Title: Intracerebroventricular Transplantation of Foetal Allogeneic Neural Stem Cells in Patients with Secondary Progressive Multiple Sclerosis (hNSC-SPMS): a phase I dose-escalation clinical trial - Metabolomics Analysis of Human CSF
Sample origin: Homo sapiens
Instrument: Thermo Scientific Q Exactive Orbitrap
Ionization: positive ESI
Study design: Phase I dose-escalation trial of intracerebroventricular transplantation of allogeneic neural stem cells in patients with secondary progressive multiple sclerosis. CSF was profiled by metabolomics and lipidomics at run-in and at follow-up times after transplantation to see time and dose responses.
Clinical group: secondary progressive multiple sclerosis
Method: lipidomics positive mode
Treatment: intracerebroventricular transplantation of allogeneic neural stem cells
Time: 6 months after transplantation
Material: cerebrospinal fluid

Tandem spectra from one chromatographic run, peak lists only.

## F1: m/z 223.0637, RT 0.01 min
75.0769  19
206.1206  19
207.0329  18
223.0637  100

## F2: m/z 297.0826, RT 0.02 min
83.0009  15
96.8615  16
187.0378  14
281.0513  26
283.0301  100
292.0323  15

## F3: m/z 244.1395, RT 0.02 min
54.0717  2
64.0009  2
101.0089  9
119.0191  100
124.0239  3
137.0295  60
142.0349  63
143.0553  3
160.0455  32
161.0658  97
179.0399  5
179.0530  4
179.0762  78
181.0798  2
184.0818  7
202.0916  3

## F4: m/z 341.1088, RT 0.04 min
66.0843  9
112.9246  9
117.0215  10
299.0616  100

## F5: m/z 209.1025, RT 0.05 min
82.9907  4
85.8795  4
85.9664  4
135.0806  32
149.0234  12
149.0450  9
167.0553  100
169.0349  6
209.1011  7

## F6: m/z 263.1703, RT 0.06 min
50.0153  8
104.9928  15
119.0189  100
124.0571  11
137.0294  53
154.0013  12
161.0410  13
161.0660  83
169.8486  11
179.0768  65

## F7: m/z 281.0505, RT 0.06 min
51.2692  67
53.6783  73
95.1275  74
112.4478  78
151.2640  100
177.8181  73
233.4520  77

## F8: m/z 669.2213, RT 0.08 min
59.0613  100
138.0618  63
208.9359  61
225.9805  62
559.8480  80
575.5822  82

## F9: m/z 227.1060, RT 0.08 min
54.9160  11
115.9878  12
121.0168  68
139.0269  43
139.0876  12
144.0322  100
162.0430  42
163.0629  29
167.0550  27
181.0745  28
220.9525  13

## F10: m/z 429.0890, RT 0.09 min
80.8793  53
161.8398  49
165.1883  54
181.7866  50
343.1388  55
359.0288  100

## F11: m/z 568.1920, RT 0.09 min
50.2766  68
88.2045  89
89.5462  100
91.7230  84
185.5075  86

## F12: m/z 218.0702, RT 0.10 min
71.0435  61
98.9755  100
103.1021  61
116.9862  92
125.9484  71
134.9961  84
193.2187  79

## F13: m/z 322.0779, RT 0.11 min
65.0163  24
90.9892  24
92.0539  24
115.9594  24
138.1320  27
149.0466  26
201.8194  26
299.0610  100

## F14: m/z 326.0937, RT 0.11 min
135.8966  20
153.1136  25
242.8005  23
261.0305  100
305.8918  25

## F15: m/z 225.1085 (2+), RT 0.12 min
52.0326  1
61.2900  1
101.0090  6
101.9298  1
114.0920  2
119.0192  58
124.0247  4
137.0295  40
142.0349  100
146.6959  1
160.0454  50
161.0658  40
165.0506  2
177.5940  1
179.0763  35
184.0818  4
207.1491  3
227.0396  6

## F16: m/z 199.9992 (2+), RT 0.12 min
50.2749  4
56.9655  4
69.6015  5
82.8216  4
98.9758  68
114.9828  25
116.9862  73
132.9933  21
134.9965  82
135.0500  9
135.9563  7
153.0070  29
153.9671  37
158.0124  12
158.9729  12
171.9787  6
176.9830  100
194.9938  7

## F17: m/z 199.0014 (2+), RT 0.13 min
64.6574  7
73.3921  7
74.2063  8
87.5178  7
98.9759  9
116.9722  39
116.9861  16
124.9842  8
131.9956  17
134.9966  20
152.9695  11
154.3237  9
175.9851  100

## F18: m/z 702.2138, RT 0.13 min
151.8272  93
160.0792  95
193.9535  80
223.0642  82
345.3884  100

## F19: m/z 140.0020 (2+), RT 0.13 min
56.9657  19
74.1054  8
75.6990  9
98.9758  84
113.0713  9
116.9725  22
116.9861  100
131.4691  9
134.9964  97
153.0073  26

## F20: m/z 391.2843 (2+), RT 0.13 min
74.5030  17
88.3814  18
149.0231  100
308.2300  19

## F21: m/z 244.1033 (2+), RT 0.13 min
67.9915  2
84.4172  3
101.0085  12
107.3367  2
119.0191  100
120.1616  2
137.0295  57
142.0349  59
143.0563  4
152.9936  3
153.6934  3
160.0455  32
161.0407  5
161.0659  81
179.0398  4
179.0764  81
184.0815  6

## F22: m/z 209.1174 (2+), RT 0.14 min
76.0294  4
92.5657  4
101.4793  4
135.0805  35
149.0240  8
149.0453  9
167.0554  100
195.2302  4

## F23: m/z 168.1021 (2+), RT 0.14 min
51.6325  9
70.4074  10
86.0969  31
109.0654  60
110.7973  11
125.1072  13
126.0914  69
136.6568  10
146.5431  11
151.0756  22
168.1017  100

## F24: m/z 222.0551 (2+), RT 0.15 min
56.6178  6
59.7291  7
59.7767  8
63.0258  6
81.3710  8
95.7527  7
96.9164  9
98.9758  68
116.9861  100
118.3339  7
134.9965  96
140.0018  16
153.0069  25
158.0123  70
176.0234  26
182.3332  9

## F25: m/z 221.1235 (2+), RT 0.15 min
62.9053  45
72.0489  57
82.3268  48
85.9224  53
119.0195  100
187.5432  56

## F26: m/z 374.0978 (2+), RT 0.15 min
59.5800  41
71.3034  51
74.9756  39
75.3993  42
79.2840  39
91.0579  100
203.6209  46
288.0068  49

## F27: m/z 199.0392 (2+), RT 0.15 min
51.1454  9
51.9225  8
54.2618  10
55.6637  10
56.9658  13
81.0766  12
92.1562  12
98.9756  30
108.7176  11
114.1599  12
116.9722  54
118.4837  14
131.9952  27
134.9964  20
135.0325  12
154.1099  14
158.0123  16
175.9850  100

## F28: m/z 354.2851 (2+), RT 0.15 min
57.4342  32
83.8604  35
103.0758  100
156.4315  32
237.4950  34

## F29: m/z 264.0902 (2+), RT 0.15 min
53.5751  7
56.2712  6
84.6876  7
91.5116  6
93.9075  6
110.6427  7
119.0195  9
147.6847  7
150.8167  7
161.0655  6
180.0784  9
189.3416  7
220.7762  7
222.5157  7
223.0633  50
225.0424  100
227.0212  8
271.0511  6

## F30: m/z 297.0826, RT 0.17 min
80.9486  55
82.9455  22
104.9928  20
120.9873  21
132.9875  36
162.9977  55
181.0089  77
225.0436  19
232.1518  15
281.0511  42
283.0307  100

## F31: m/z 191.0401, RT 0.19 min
62.9826  3
173.0297  15
191.0402  100

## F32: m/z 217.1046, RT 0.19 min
80.9484  1
96.9223  1
98.9195  1
135.0027  3
176.0411  1
176.0659  2
217.1046  100

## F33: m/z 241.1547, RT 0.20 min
62.9826  79
80.9486  15
82.9455  15
98.9193  30
110.0806  4
134.9969  4
144.9876  4
180.8953  7
181.0084  5
197.2350  4
215.0961  4
223.0638  5
225.0428  9
238.1880  4
241.1546  100

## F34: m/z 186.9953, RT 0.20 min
104.9927  100

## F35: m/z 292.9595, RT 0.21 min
62.9825  2
128.9536  100
174.9955  1

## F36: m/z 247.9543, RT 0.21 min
80.9488  4
82.9456  100
104.9927  36
105.9960  38
207.1102  7
216.0939  4

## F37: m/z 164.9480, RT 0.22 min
57.0193  1
62.9826  3
78.9566  2
82.9456  100
91.8758  1
104.9927  65
119.0191  5
123.0441  2
137.0296  5
142.0349  15
160.0453  7

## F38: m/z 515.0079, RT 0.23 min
80.9484  5
82.9455  2
104.9927  91
128.9536  32
186.9952  100
220.9090  1
222.9057  2
268.9982  40
292.9597  2

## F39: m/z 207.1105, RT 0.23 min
62.9826  6
63.9178  2
80.9484  3
104.9924  4
166.0839  37
207.1106  100

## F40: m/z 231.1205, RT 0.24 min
61.9821  6
62.9824  16
80.9485  34
104.9926  7
113.0590  6
113.1148  6
149.0186  8
157.1840  6
166.0750  6
210.2621  6
231.1206  100

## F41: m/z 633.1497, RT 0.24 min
80.9485  36
82.9457  37
96.9224  17
104.9926  77
128.9535  100
186.9949  69
220.9092  13
222.9071  12
233.8835  7
244.9539  63
246.9266  9
246.9505  51
268.9149  11
268.9980  49
292.9591  17
346.2420  8
557.9727  9
633.1466  28

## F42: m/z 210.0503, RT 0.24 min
55.4238  10
60.5105  11
67.5037  9
80.6762  12
90.2553  10
94.4806  10
134.4912  12
180.9790  12
210.0503  100

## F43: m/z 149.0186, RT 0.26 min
62.9826  100
93.0705  3
105.0340  14
107.0525  3
149.0196  8

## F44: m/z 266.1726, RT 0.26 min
51.0783  16
82.9457  100
95.9964  16
104.9927  40
150.0141  24
168.8159  20
173.8628  19
195.0064  19
266.1721  42

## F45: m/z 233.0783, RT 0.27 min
62.9825  36
80.9483  32
82.9455  43
107.8458  18
111.0322  20
121.1531  18
156.9854  39
174.9955  44
191.0398  42
192.0434  55
233.0804  100

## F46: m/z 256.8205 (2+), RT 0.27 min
80.9485  100
82.9455  33
138.9064  5
140.9035  6
198.8619  2

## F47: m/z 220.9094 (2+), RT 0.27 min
80.9485  100
104.9927  9
138.9064  2

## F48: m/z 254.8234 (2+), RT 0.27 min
80.9485  100
104.9928  1
138.9064  9
196.8650  1

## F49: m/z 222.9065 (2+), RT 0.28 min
80.9485  100
82.9455  97
104.9927  21
140.9034  3
164.9204  4
225.0427  7
227.0223  1

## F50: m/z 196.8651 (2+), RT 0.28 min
80.9485  100

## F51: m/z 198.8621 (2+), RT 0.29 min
80.9485  100
82.9455  52

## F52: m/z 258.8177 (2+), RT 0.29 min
62.9826  1
80.9485  99
82.9456  100
138.9063  4
140.9035  13
142.9011  3
154.9689  5
198.8621  2
200.8597  2

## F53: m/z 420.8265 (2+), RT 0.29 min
62.9827  1
80.9485  100
82.9455  33
104.9927  39
128.9536  13
138.9065  4
140.9034  3
162.9508  4
164.9479  2
186.9953  7
196.8660  2
198.8618  8
220.9092  18
222.9063  17
244.9533  10
246.9509  4
256.8205  2
328.3649  1

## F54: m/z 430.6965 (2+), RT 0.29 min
62.9826  2
80.9485  100
82.9456  16
91.2149  1
135.0032  3
138.9064  13
139.4507  1
140.9035  4
150.9762  2
174.9953  2
196.8652  18
198.8622  12
254.8237  7
256.8201  9
284.4307  1
395.8902  2
420.2558  1

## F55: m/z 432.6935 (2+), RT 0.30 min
80.9485  36
82.9456  14
104.9927  100
128.9536  17
138.9063  3
140.9034  3
174.9948  1
186.9953  57
196.8651  5
198.8623  8
200.8589  2
256.8199  3
258.8181  2
268.9980  7

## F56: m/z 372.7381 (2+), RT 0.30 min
62.9827  3
80.9485  100
82.9455  18
91.0580  9
92.9642  2
93.0551  2
135.0030  3
138.9064  25
140.9035  11
153.8983  2
156.9848  3
160.6243  2
174.9956  3
196.8650  13
198.8626  11
254.8235  2
256.8217  3
274.7709  2

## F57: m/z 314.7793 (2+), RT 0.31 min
62.9825  5
67.6602  1
72.2933  1
79.1403  1
80.9485  100
82.9455  22
112.0981  1
135.0032  2
138.9064  4
140.9037  5
150.9768  6
156.9844  5
174.9950  8
192.1964  2
196.8651  5
198.8625  7
227.9078  1
330.3546  2

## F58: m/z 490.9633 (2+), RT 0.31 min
80.9485  58
82.9455  3
104.9927  100
128.9536  39
162.9505  7
186.9953  73
196.8647  1
198.8624  2
244.9538  39
256.8209  2
268.9150  2
268.9986  20
292.9585  1

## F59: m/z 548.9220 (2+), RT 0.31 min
80.9485  80
82.9456  4
104.9927  100
128.9536  66
135.0025  2
162.9508  11
186.9953  66
191.0407  5
196.8649  4
198.8625  5
220.9102  5
244.9538  84
256.8210  4
268.9154  5
268.9981  23
292.9591  5
369.9053  2
444.7005  3

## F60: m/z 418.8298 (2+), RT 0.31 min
62.9826  4
78.9564  3
80.9486  100
98.9197  4
103.3129  2
104.9926  32
114.4206  2
128.9537  18
135.0031  2
138.9065  6
160.9322  3
162.9502  4
180.8952  2
186.9951  6
191.0393  2
196.8643  8
220.9099  25
244.9537  10

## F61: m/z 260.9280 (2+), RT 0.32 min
62.9826  34
80.9486  9
82.9455  11
96.9223  100
104.9927  2
120.9665  5
202.9425  1

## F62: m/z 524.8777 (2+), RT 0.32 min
76.3628  3
80.9485  100
101.2353  3
104.9927  93
128.9536  76
140.6501  3
143.5371  3
152.0699  3
162.9508  8
180.2211  3
186.9954  42
220.9094  22
225.8910  3
244.9540  89
268.9978  7
281.9501  3
292.9604  4
300.8950  3

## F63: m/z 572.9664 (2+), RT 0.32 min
57.9881  1
73.9530  2
80.9485  36
81.2847  2
90.7665  2
104.9927  100
128.9536  72
140.3144  2
158.2014  2
162.9509  5
186.9953  93
244.9538  59
268.9145  4
268.9983  55
282.9084  2
292.9594  9
360.4060  2
384.6867  2

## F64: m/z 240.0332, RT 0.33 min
80.9486  16
82.9455  7
158.0301  100
208.1313  5

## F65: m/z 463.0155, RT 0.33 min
60.0024  3
62.9825  12
81.0444  3
91.0580  7
98.9194  8
102.9879  3
104.9929  7
128.9535  26
135.0029  100
138.1036  4
167.0563  4
186.9953  6
208.1226  3
217.0067  4
223.0637  7
299.0618  10
408.7163  4

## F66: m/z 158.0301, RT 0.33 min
56.9093  9
67.0293  9
94.9668  14
140.1070  18
158.0298  100

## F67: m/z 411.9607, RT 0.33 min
82.9455  62
104.9927  100
105.9960  30
128.9535  24
186.9962  17
187.9988  29
206.1783  17

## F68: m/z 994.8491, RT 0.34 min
84.9327  27
104.9925  44
128.9534  82
186.9947  44
244.9537  100
246.9510  37
268.9986  86
288.8035  29
292.9598  39

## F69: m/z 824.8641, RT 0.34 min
67.9622  22
104.9929  67
128.9538  100
130.0787  32
135.0029  43
159.0447  27
186.9952  59
244.9520  31
260.9283  27
303.0422  25
593.0575  30
743.0997  31

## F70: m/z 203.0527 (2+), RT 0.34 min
62.9826  100
80.9484  5
104.9925  1
120.9410  1
120.9664  3
135.8026  1
167.7696  1
171.0630  2
171.9454  1
179.8678  1
203.0525  88

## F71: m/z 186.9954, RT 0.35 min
104.9927  100

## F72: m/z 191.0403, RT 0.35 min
62.9825  3
149.0236  1
167.0553  2
173.0297  14
191.0402  100

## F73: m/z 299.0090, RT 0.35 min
62.9826  3
104.9926  4
128.9532  1
135.0029  100

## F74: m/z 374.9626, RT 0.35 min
80.9483  1
128.9536  100
